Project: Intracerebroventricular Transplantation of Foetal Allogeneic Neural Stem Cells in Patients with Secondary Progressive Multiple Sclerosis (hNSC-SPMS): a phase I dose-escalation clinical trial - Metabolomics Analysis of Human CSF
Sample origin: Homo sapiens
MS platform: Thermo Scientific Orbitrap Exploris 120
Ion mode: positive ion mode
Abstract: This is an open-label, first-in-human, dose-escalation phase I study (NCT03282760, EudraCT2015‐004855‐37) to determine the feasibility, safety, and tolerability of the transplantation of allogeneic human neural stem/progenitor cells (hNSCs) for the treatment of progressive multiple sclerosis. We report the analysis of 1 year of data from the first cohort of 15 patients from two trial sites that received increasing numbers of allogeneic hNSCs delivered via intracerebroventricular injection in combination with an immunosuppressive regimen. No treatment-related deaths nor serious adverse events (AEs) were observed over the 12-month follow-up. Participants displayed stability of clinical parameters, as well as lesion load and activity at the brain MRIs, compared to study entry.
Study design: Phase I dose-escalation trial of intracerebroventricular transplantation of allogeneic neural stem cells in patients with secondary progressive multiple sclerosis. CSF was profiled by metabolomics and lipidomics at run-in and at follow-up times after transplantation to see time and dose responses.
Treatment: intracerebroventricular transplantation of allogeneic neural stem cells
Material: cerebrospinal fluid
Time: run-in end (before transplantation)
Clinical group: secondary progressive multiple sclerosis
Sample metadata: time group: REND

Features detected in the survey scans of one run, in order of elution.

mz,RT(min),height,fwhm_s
103.0391,0.69,1.8e5,2
156.0421,0.69,1.6e5,1
163.0602,0.69,1.3e5,4
249.1557,0.70,7.5e5,1
332.0952,0.70,6.8e5,1
310.1133,0.70,4.7e5,2
87.0441,0.70,3.4e5,1
354.0771,0.70,3.1e5,1
245.1356,0.70,2.7e5,1
233.0631,0.70,2.4e5,2
133.0738,0.70,2.2e5,1
85.0285,0.70,1.7e5,2
99.0442,0.70,1.7e5,2
335.0948,0.70,1.4e5,1
105.0548,0.70,1.3e5,2
135.0652,0.70,9.6e4,1
349.0601,0.70,9.4e4,1
165.0757,0.70,8.1e4,2
263.1461,0.70,3.2e5,1
170.0326,0.70,2.6e5,1
235.0788,0.70,1.9e5,2
266.0748,0.70,1.8e5,1
292.1026,0.70,1.8e5,2
129.0541,0.70,1.5e5,2
244.0791,0.71,6.2e5,2
198.0872,0.71,4.3e5,1
131.1180,0.71,3.7e5,1
187.0576,0.71,3.5e5,1
246.1084,0.71,1.3e5,1
144.9822,0.71,8.6e5,1
211.0689,0.71,8.0e5,1
72.0807,0.71,8.0e5,1
256.0927,0.71,7.8e5,1
245.0767,0.71,6.4e5,1
274.0921,0.71,6.2e5,1
153.0407,0.71,6.0e5,1
287.9800,0.71,5.6e5,1
314.0846,0.71,5.2e5,1
148.0604,0.71,4.9e5,1
157.0972,0.71,4.0e5,1
212.1029,0.71,3.9e5,1
257.0743,0.71,3.8e5,1
232.1543,0.71,3.7e5,1
146.9803,0.71,3.4e5,1
152.0473,0.71,3.3e5,1
224.1280,0.71,3.2e5,1
189.0733,0.71,2.6e5,2
186.1124,0.71,2.5e5,1
158.1175,0.71,2.3e5,2
115.0504,0.71,2.0e5,1
459.0253,0.71,2.0e5,1
113.0347,0.71,2.0e5,1
153.0658,0.71,1.7e5,1
102.1279,0.71,1.4e5,1
150.9978,0.71,1.4e5,1
106.0500,0.71,1.3e5,2
172.1332,0.71,1.3e5,3
143.0815,0.71,1.2e5,2
174.1125,0.71,1.2e5,1
186.0760,0.71,1.2e5,2
111.0555,0.71,1.1e5,1
133.0496,0.71,1.1e5,1
152.0706,0.71,1.1e5,1
190.0710,0.71,1.1e5,1
147.0653,0.71,9.8e4,1
108.0810,0.71,9.2e4,1
125.0711,0.71,9.0e4,1
251.0138,0.71,8.1e4,1
170.0811,0.71,7.3e4,2
180.1018,0.71,6.8e4,2
101.0599,0.71,6.1e4,1
271.2268,0.71,5.7e5,84
316.9387,0.71,4.6e5,1
250.0379,0.71,4.6e5,1
182.9850,0.71,3.6e5,1
148.0427,0.71,3.6e5,1
278.9618,0.71,2.9e5,1
99.5124,0.71,2.9e5,1
151.0965,0.71,2.8e5,1
242.9824,0.71,2.4e5,1
146.0812,0.71,2.3e5,2
253.2162,0.71,2.1e5,81
90.5259,0.71,1.9e5,2
94.0652,0.71,1.8e5,2
263.0163,0.71,1.7e5,2
175.0016,0.71,1.6e5,1
128.0707,0.71,1.6e5,7
168.0638,0.71,1.6e5,1
148.9821,0.71,1.3e5,1
143.0339,0.71,1.3e5,6
151.0353,0.71,1.3e5,4
158.0811,0.71,1.1e5,5
212.0429,0.71,1.0e5,2
191.9621,0.71,1.0e5,3
96.0445,0.71,9.4e4,1
99.0134,0.71,8.3e4,1
158.1539,0.71,6.3e4,23
251.2006,0.71,6.3e4,25
140.0706,0.71,6.2e4,3
283.1904,0.71,5.9e4,36
184.0968,0.71,5.2e4,3
135.0029,0.72,5.6e5,1
132.9873,0.72,4.6e5,1
102.0551,0.72,3.4e5,4
141.9586,0.72,3.1e5,1
426.2180,0.72,2.6e5,2
285.2424,0.72,1.5e5,11
210.0501,0.72,1.5e5,1
231.0839,0.72,1.3e5,1
124.0394,0.72,1.3e5,4
520.1391,0.72,1.0e5,61
233.9821,0.72,7.1e4,1
100.0395,0.72,6.6e4,4
270.9666,0.72,6.6e4,3
82.9450,0.72,4.6e5,3
219.0265,0.72,3.7e5,2
383.1160,0.72,3.7e5,2
667.1770,0.72,1.2e5,83
187.1263,0.72,6.8e4,8
380.9226,0.72,6.6e4,2
181.0719,0.73,3.6e5,4
196.8651,0.73,2.5e5,4
240.1805,0.73,2.2e5,2
138.9065,0.73,1.7e5,4
258.8178,0.73,1.5e5,4
208.8909,0.73,1.4e5,2
494.8430,0.73,1.2e5,2
492.8459,0.73,9.5e4,2
496.8401,0.73,8.8e4,2
312.7823,0.73,8.3e4,4
316.7765,0.73,7.4e4,5
432.6937,0.73,6.7e4,3
199.1805,0.73,6.7e4,19
306.9581,0.73,5.3e4,1
370.7409,0.73,5.2e4,4
84.0445,0.73,6.7e5,11
477.1464,0.73,2.4e5,9
372.7380,0.73,9.5e4,4
582.2075,0.73,8.3e4,4
374.7350,0.73,7.8e4,3
200.8592,0.73,7.5e4,4
220.1179,0.73,7.3e4,2
441.1885,0.73,6.2e4,3
430.6968,0.73,5.1e4,4
239.1489,0.74,4.2e5,3
314.7794,0.74,1.2e5,4
266.7761,0.74,1.1e5,6
205.0971,0.74,1.2e5,4
284.2067,0.74,6.9e4,2
185.1284,0.75,1.1e5,3
188.0706,0.75,1.0e5,3
140.9036,0.75,1.1e5,5
283.1751,0.77,5.1e4,3
305.1571,0.77,5.0e4,3
191.8854,0.77,6.9e4,6
264.7791,0.78,8.9e4,5
326.7317,0.78,8.0e4,5
322.7378,0.78,7.8e4,5
236.9982,0.79,6.6e5,4
258.9801,0.79,2.3e5,3
174.9565,0.79,1.7e5,8
130.1591,0.79,1.3e5,9
173.9596,0.79,1.0e5,9
316.9388,0.79,9.0e4,3
382.6934,0.79,8.0e4,5
384.6905,0.79,7.3e4,6
189.8883,0.79,9.8e4,6
213.9828,0.79,7.4e4,8
208.8175,0.80,1.3e5,6
206.8204,0.80,1.3e5,6
324.7348,0.80,1.2e5,6
149.9404,0.80,4.7e5,9
151.9374,0.80,1.4e5,11
176.9520,0.80,5.7e4,9
189.9717,0.80,5.3e4,7
131.9299,0.80,5.4e5,11
298.8290,0.80,5.7e4,4
133.9269,0.81,1.7e5,8
170.9610,0.81,1.6e5,9
304.9122,0.81,6.9e4,6
82.5371,0.81,7.2e5,7
94.0452,0.81,1.7e5,5
125.9863,0.81,1.0e5,4
105.5201,0.82,4.0e5,6
127.9795,0.82,4.0e5,4
145.9899,0.82,2.0e5,5
169.0059,0.82,1.3e5,3
73.5318,0.82,1.3e5,6
168.9825,0.82,1.0e5,6
134.0393,0.82,6.9e4,5
308.8578,0.82,5.5e4,5
167.0128,0.82,5.1e4,9
90.5071,0.83,3.5e5,4
106.5202,0.83,5.9e4,6
182.0291,0.83,9.5e4,4
143.0396,0.83,7.6e4,6
108.0151,0.84,1.4e5,5
83.5359,0.84,7.7e4,6
271.9852,0.84,1.3e5,4
155.9743,0.84,9.2e4,52
